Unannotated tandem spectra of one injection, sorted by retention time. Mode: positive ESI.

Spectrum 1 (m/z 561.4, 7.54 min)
104.7:179
221.1:240
240.9:227
244.9:183
245.2:179
274.1:227
282.9:183
319.2:227
357.1:345
371.2:191
390.1:199
559.4:219
561.1:183
561.4:999

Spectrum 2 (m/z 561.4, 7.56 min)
145.7:194
179.1:187
223.1:190
241.9:165
284.9:223
424.8:161
446.0:176
462.3:172
473.4:165
487.4:183
515.3:216
558.5:157
559.9:205
561.4:999

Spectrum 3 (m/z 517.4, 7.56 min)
118.1:193
129.0:137
170.3:163
211.1:137
277.2:175
307.9:178
331.1:152
338.9:137
387.3:160
398.9:145
424.8:145
473.3:149
517.3:215
517.4:999

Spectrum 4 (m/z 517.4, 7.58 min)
211.1:103
235.1:100
272.7:128
275.2:109
291.2:147
308.1:144
362.9:130
366.9:100
380.1:100
402.9:103
433.3:119
515.4:122
517.3:103
517.4:999

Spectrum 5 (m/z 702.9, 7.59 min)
121.1:183
159.0:641
189.1:164
227.0:999
228.0:212
345.8:190
349.2:194
401.2:164
468.3:198
477.3:171
492.4:171
508.8:190
699.5:183
700.5:168

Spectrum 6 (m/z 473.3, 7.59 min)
156.7:63
163.2:153
165.0:99
165.1:90
172.3:90
189.4:70
216.6:74
263.1:86
363.2:77
417.3:90
459.2:108
471.3:68
473.3:999
473.4:88

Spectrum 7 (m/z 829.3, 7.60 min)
159.0:639
206.9:573
216.9:972
227.0:653
235.1:733
294.2:533
294.9:586
398.9:586
477.2:573
554.3:799
565.1:666
638.8:999
720.8:613
776.0:586

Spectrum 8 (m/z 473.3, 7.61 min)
133.0:190
135.0:168
177.1:175
211.1:165
242.9:247
273.1:172
307.3:150
313.2:175
316.9:132
319.2:140
382.8:143
471.2:165
471.3:161
473.3:999

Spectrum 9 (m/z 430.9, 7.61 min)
112.0:99
159.0:195
173.6:115
288.4:139
311.3:108
319.2:115
328.2:92
358.4:89
365.1:89
375.3:106
390.3:108
428.2:103
429.3:999
431.3:188

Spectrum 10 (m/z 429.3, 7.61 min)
109.1:93
118.6:118
159.0:172
173.3:121
194.3:89
252.1:89
263.1:140
273.5:93
288.0:102
312.3:93
327.6:102
422.7:160
427.6:83
429.3:999

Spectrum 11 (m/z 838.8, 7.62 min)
59.3:207
74.5:248
128.6:225
159.0:252
226.9:999
228.0:189
245.2:211
297.4:225
456.8:207
564.8:266
611.4:198
641.4:203
809.5:306
836.6:194

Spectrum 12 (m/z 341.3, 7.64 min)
259.5:49
341.3:999
341.4:297
341.5:148

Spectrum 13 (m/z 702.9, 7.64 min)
159.0:632
159.0:353
218.0:201
227.0:999
275.1:220
281.1:211
292.9:191
297.2:255
355.2:304
362.9:206
371.2:215
382.9:225
447.2:220
700.5:196

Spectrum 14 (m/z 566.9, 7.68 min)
123.1:264
150.9:276
159.0:999
161.0:306
173.1:317
227.0:517
238.0:300
286.2:311
332.9:288
351.1:276
386.3:329
497.3:300
566.7:306
567.3:270

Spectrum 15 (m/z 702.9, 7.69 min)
70.4:265
109.6:259
138.1:313
159.0:710
227.0:999
362.9:265
371.2:265
375.3:283
386.0:295
415.2:289
441.2:295
667.4:271
678.8:271
699.5:505

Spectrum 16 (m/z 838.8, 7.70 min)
48.8:170
63.1:160
158.3:170
159.0:437
226.9:999
289.2:166
294.9:180
331.2:153
362.9:153
434.9:194
466.2:166
504.7:173
544.3:163
576.2:160

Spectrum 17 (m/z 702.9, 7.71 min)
159.0:820
226.9:999
228.0:331
278.1:304
357.1:351
373.2:311
394.8:377
427.3:337
457.4:311
505.3:318
669.5:423
671.9:337
700.4:318
700.6:364

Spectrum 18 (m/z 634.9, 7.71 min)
136.3:251
159.0:289
169.1:245
227.0:999
238.9:302
333.1:302
337.1:226
357.2:232
360.2:302
393.3:220
448.8:226
605.4:245
618.8:226
621.1:440

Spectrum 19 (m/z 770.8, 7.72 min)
70.2:196
119.0:181
159.0:173
174.9:142
202.2:184
227.0:999
228.0:173
305.2:219
417.3:138
512.7:154
614.7:142
617.1:188
758.0:200
767.6:146

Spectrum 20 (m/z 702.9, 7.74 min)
49.4:241
159.0:999
193.1:266
219.5:256
226.9:246
226.9:794
278.2:261
346.2:241
362.9:374
415.3:220
592.8:241
669.4:282
700.0:261
702.9:225

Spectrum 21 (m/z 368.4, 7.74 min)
66.2:156
107.0:39
161.1:351
175.0:297
176.2:304
211.8:242
305.2:148
368.4:999

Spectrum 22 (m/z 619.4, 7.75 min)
93.3:390
140.8:536
227.0:427
251.8:372
260.2:490
263.1:372
291.2:472
327.2:381
346.9:472
463.3:409
538.3:454
576.1:490
583.2:400
619.4:999

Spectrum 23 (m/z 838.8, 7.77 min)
96.6:310
159.0:275
227.0:999
298.9:257
355.0:333
362.9:467
377.1:269
391.2:304
439.2:310
481.3:257
501.2:286
506.3:356
656.7:315
801.5:292

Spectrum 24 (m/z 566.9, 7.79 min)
159.0:999
162.9:283
168.2:302
169.3:308
181.1:302
208.1:371
212.0:390
227.0:584
227.2:276
228.0:295
384.8:346
444.2:276
565.3:258
565.3:308

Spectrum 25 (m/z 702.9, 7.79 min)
97.2:315
122.6:302
159.0:476
161.0:322
161.0:282
227.0:999
227.4:288
345.2:322
468.1:315
532.8:288
563.5:302
569.2:322
627.6:302
700.0:382

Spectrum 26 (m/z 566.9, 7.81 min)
159.0:999
171.1:353
215.2:309
223.9:433
227.0:404
244.1:301
298.9:419
329.2:500
337.2:316
349.2:316
371.2:301
446.1:382
481.3:301
565.4:301

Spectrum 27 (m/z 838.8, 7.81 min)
84.6:343
91.0:398
159.0:259
227.0:999
227.0:328
237.1:219
294.9:507
362.9:343
383.3:298
415.4:249
430.9:209
555.5:259
684.4:214
838.6:239

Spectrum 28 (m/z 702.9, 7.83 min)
50.2:236
127.1:192
159.0:546
165.1:184
169.0:212
189.1:224
227.0:999
247.9:188
269.5:241
295.0:216
448.8:192
603.2:188
615.4:212
700.0:196

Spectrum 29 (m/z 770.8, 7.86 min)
87.3:134
140.3:190
159.0:256
221.6:150
227.0:999
294.9:175
311.3:140
357.2:147
359.3:159
371.2:140
417.4:172
479.8:128
552.7:134
767.5:131

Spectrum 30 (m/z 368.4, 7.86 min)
118.0:455
123.1:103
131.0:279
164.9:242
183.8:81
186.9:272
200.6:37
202.4:110
223.1:294
228.1:389
228.9:191
233.6:132
329.2:330
368.4:999

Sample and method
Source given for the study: Actinomyces
Mass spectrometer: maXis
Dataset: ICBG Stuffs Upload
